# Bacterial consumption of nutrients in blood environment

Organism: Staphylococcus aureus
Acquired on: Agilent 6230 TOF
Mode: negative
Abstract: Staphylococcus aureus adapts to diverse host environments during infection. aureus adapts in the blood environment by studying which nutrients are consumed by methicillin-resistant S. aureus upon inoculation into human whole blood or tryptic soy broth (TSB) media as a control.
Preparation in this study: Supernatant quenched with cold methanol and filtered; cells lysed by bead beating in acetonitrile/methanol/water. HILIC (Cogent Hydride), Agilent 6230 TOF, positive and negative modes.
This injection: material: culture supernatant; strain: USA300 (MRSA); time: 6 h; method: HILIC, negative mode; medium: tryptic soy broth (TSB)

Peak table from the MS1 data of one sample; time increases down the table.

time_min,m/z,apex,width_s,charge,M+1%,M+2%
9.36,887.461,6.5e3,9,2,92,-
9.37,404.140,3.7e4,9,1,22,-
9.37,289.119,1.1e4,17,-,-,-
9.37,622.355,1.0e4,12,1,48,-
9.37,216.046,8.4e3,28,-,-,-
9.37,356.119,7.9e3,8,-,-,-
9.39,440.121,8.7e3,9,-,-,-
9.39,426.123,7.6e3,12,-,-,-
9.39,245.073,7.5e3,10,-,-,-
9.39,495.300,6.2e3,21,-,-,-
9.39,462.101,5.7e3,6,-,-,-
9.39,609.248,5.7e3,25,1,44,-
9.41,555.245,2.1e4,11,1,30,-
9.41,431.138,2.0e4,11,1,16,-
9.42,574.284,7.7e3,6,-,-,-
9.42,450.160,6.2e3,35,-,-,-
9.42,311.098,5.7e3,17,-,-,-
9.44,333.139,4.3e4,9,1,17,-
9.44,583.247,6.3e3,10,-,-,-
9.46,369.116,3.6e4,9,-,-,-
9.46,259.103,3.6e4,10,1,15,-
9.46,297.082,1.7e4,8,-,-,-
9.46,327.093,7.9e3,10,-,-,-
9.46,693.206,6.3e3,12,-,-,-
9.46,704.298,5.9e3,8,-,-,-
9.47,576.268,3.4e4,12,1,36,15
9.47,371.120,2.2e4,8,-,-,-
9.47,333.078,1.8e4,13,-,-,-
9.47,906.382,1.3e4,11,1,49,-
9.47,571.238,1.2e4,7,-,-,-
9.47,642.203,1.1e4,9,-,-,-
9.47,928.364,6.5e3,12,1,54,-
9.49,620.216,3.6e4,9,1,34,11
9.49,884.399,3.0e4,10,1,46,16
9.49,531.195,2.6e4,6,-,-,-
9.49,417.122,2.4e4,7,-,-,-
9.49,328.089,1.5e4,8,1,23,-
9.49,569.231,1.4e4,6,-,-,-
9.49,342.104,1.2e4,11,-,-,-
9.49,372.110,1.2e4,4,-,-,-
9.49,584.301,1.1e4,13,-,-,-
9.49,366.126,1.0e4,7,-,-,-
9.49,525.187,9.4e3,10,-,-,-
9.49,703.233,8.7e3,11,-,-,-
9.49,448.169,8.0e3,8,1,48,-
9.49,644.245,7.2e3,17,-,-,-
9.49,711.226,5.7e3,10,1,60,-
9.51,635.247,3.7e4,11,1,31,-
9.51,851.362,1.6e4,8,1,47,-
9.51,824.382,1.5e4,9,1,43,-
9.51,651.222,1.0e4,11,1,39,-
9.51,873.346,9.0e3,9,1,60,48
9.51,563.228,6.7e3,9,-,-,-
9.52,522.230,1.8e4,8,1,35,-
9.52,976.546,9.2e3,14,1,52,-
9.52,585.225,7.1e3,8,-,-,-
9.54,438.233,7.1e3,10,-,-,-
9.56,561.243,7.4e3,15,-,-,-
9.57,370.122,3.9e4,11,-,-,-
9.57,513.266,1.7e4,7,-,-,-
9.57,516.211,1.3e4,10,-,-,-
9.57,499.230,8.8e3,7,-,-,-
9.59,324.115,2.4e4,9,-,-,-
9.59,490.240,2.3e4,8,-,-,-
9.59,314.088,1.3e4,9,-,-,-
9.59,392.106,1.0e4,10,-,-,-
9.59,464.220,6.4e3,5,-,-,-
9.59,137.007,6.0e3,15,-,-,-
9.61,433.118,1.1e4,12,-,-,-
9.62,387.112,2.1e4,12,1,17,-
9.62,581.217,1.4e4,10,-,-,-
9.62,579.206,1.4e4,10,1,38,-
9.62,420.172,1.2e4,16,1,28,-
9.62,377.084,1.2e4,11,-,-,-
9.62,363.041,9.3e3,4,-,-,-
9.62,1159.093,9.0e3,72,-,-,-
9.62,382.114,8.0e3,12,-,-,-
9.62,445.069,6.7e3,10,-,-,-
9.62,495.294,6.3e3,13,-,-,-
9.64,455.100,7.8e3,11,-,-,-
9.64,283.103,7.7e3,10,-,-,-
9.67,235.074,1.4e4,10,-,-,-
9.67,469.190,5.8e3,13,-,-,-
9.69,445.186,3.9e4,20,1,23,-
9.69,571.197,3.8e4,9,1,27,-
9.69,810.435,2.3e4,13,1,45,-
9.69,787.313,2.3e4,8,1,38,16
9.69,116.927,1.4e4,121,-,-,-
9.69,809.296,9.8e3,9,-,-,-
9.69,831.277,8.7e3,10,1,41,-
9.69,587.171,6.8e3,10,-,-,-
9.69,513.148,6.7e3,25,-,-,-
9.71,639.182,9.9e3,12,-,-,-
9.71,629.154,8.9e3,9,1,55,53
9.71,707.166,6.6e3,11,-,-,-
9.72,322.077,3.3e4,28,-,-,-
9.74,272.080,4.4e4,26,-,-,-
9.74,253.092,1.9e4,18,-,-,-
9.74,343.159,8.5e3,17,1,34,-
9.74,600.297,8.3e3,13,1,39,-
9.74,461.197,6.5e3,8,1,36,-
9.76,475.192,2.8e4,35,-,-,-
9.76,307.076,6.4e3,16,-,-,-
9.77,207.087,1.3e4,19,-,-,-
9.77,499.174,7.1e3,18,-,-,-
9.77,447.001,6.5e3,34,-,-,-
9.79,333.028,2.3e4,26,1,27,-
9.79,881.472,1.3e4,15,1,55,21
9.79,457.027,7.2e3,36,-,-,-
9.79,281.112,7.0e3,21,-,-,-
9.79,311.024,6.1e3,85,-,-,-
9.79,565.159,6.0e3,23,-,-,-
9.81,476.196,7.6e3,37,-,-,-
9.82,114.989,4.5e4,225,-,-,-
9.82,1135.553,1.4e4,15,1,64,50
9.82,1145.580,6.9e3,15,1,64,-
9.84,495.279,8.2e3,10,-,-,-
9.84,251.085,6.3e3,19,-,-,-
9.86,473.202,3.1e4,31,1,28,-
9.86,375.065,6.4e3,19,-,-,-
9.87,350.100,1.1e4,24,-,-,-
9.89,431.024,1.1e4,101,-,-,-
9.89,755.357,1.1e4,16,1,41,-
9.91,555.258,7.5e3,14,-,-,-
9.92,365.035,5.8e3,44,-,-,-
9.94,548.195,2.9e4,9,1,25,-
9.94,297.098,2.6e4,28,1,15,-
9.94,323.133,1.4e4,20,-,-,-
9.94,570.177,1.0e4,10,-,-,-
9.96,668.304,6.5e3,22,1,50,-
9.97,385.133,9.1e3,12,-,-,-
9.97,283.102,8.1e3,14,-,-,-
9.97,90.132,7.7e3,8,-,-,-
9.99,273.075,4.3e4,15,1,17,32
9.99,329.145,1.6e4,11,-,-,-
9.99,452.250,1.6e4,9,1,30,-
9.99,300.091,1.1e4,19,-,-,-
9.99,482.189,9.3e3,6,-,-,-
9.99,318.117,6.3e3,18,-,-,-
10.01,307.111,1.1e4,6,-,-,-
10.01,674.277,5.7e3,12,-,-,-
10.02,365.128,1.2e4,9,-,-,-
10.02,550.180,7.1e3,6,-,-,-
10.04,363.143,1.1e4,20,-,-,-
10.04,137.967,9.9e3,94,-,-,-
10.04,136.976,8.2e3,65,-,-,-
10.06,321.128,9.0e3,20,-,-,-
10.06,390.127,7.7e3,16,-,-,-
10.06,499.182,5.8e3,10,-,-,-
10.07,311.100,3.4e4,41,1,17,44
10.07,138.860,7.0e3,62,-,-,-
10.07,513.227,6.5e3,26,-,-,-
10.07,251.095,6.4e3,12,-,-,-
10.09,389.116,4.3e4,27,-,-,-
10.09,142.978,1.5e4,101,-,-,-
10.09,513.221,6.9e3,8,-,-,-
10.11,218.962,1.0e4,57,-,-,-
10.11,133.923,9.2e3,104,-,-,-
10.11,65.999,8.9e3,49,-,-,-
10.11,360.109,7.9e3,9,-,-,-
10.11,417.170,6.8e3,19,-,-,-
10.12,307.066,4.3e4,13,1,17,-
10.12,146.923,9.4e3,69,-,-,-
10.12,904.416,8.4e3,13,1,63,-
10.12,240.091,6.4e3,21,-,-,-
10.12,137.004,6.1e3,62,-,-,-
10.12,177.065,6.0e3,46,-,-,-
10.14,836.429,3.5e4,13,1,55,18
10.14,229.046,2.0e4,12,-,-,-
10.14,431.171,1.1e4,12,1,45,-
10.14,894.389,9.5e3,13,1,48,52
10.14,193.074,7.5e3,25,-,-,-
10.14,231.048,5.9e3,11,-,-,-
10.16,935.519,1.2e4,10,1,56,-
10.16,231.045,6.9e3,11,-,-,-
10.16,256.068,6.2e3,9,-,-,-
10.17,696.294,1.3e4,11,1,38,-
10.17,866.407,7.7e3,12,1,47,-
10.17,888.388,6.6e3,12,1,52,-
10.17,525.231,6.1e3,11,-,-,-
10.19,447.209,1.5e4,10,1,34,-
10.19,686.267,1.5e4,11,1,39,48
10.21,393.154,1.4e4,13,1,24,51
10.21,357.163,1.1e4,5,-,-,-
10.21,335.106,9.4e3,14,-,-,-
10.21,479.193,6.3e3,18,-,-,-
10.22,366.092,2.7e4,19,-,-,-
10.22,409.182,1.3e4,14,-,-,-
10.22,291.070,7.4e3,20,-,-,-
10.22,413.130,5.7e3,17,-,-,-
10.24,573.318,1.4e4,68,1,44,-
10.26,223.082,5.1e4,19,1,15,-
10.26,477.171,4.9e4,12,1,24,-
10.26,598.283,2.6e4,10,1,36,-
10.26,601.277,1.8e4,12,1,39,17
10.26,252.097,1.3e4,14,-,-,-
10.26,239.981,1.1e4,121,-,-,-
10.26,571.496,1.1e4,62,1,47,-
10.26,290.073,8.5e3,19,-,-,-
10.27,238.985,1.0e4,91,-,-,-
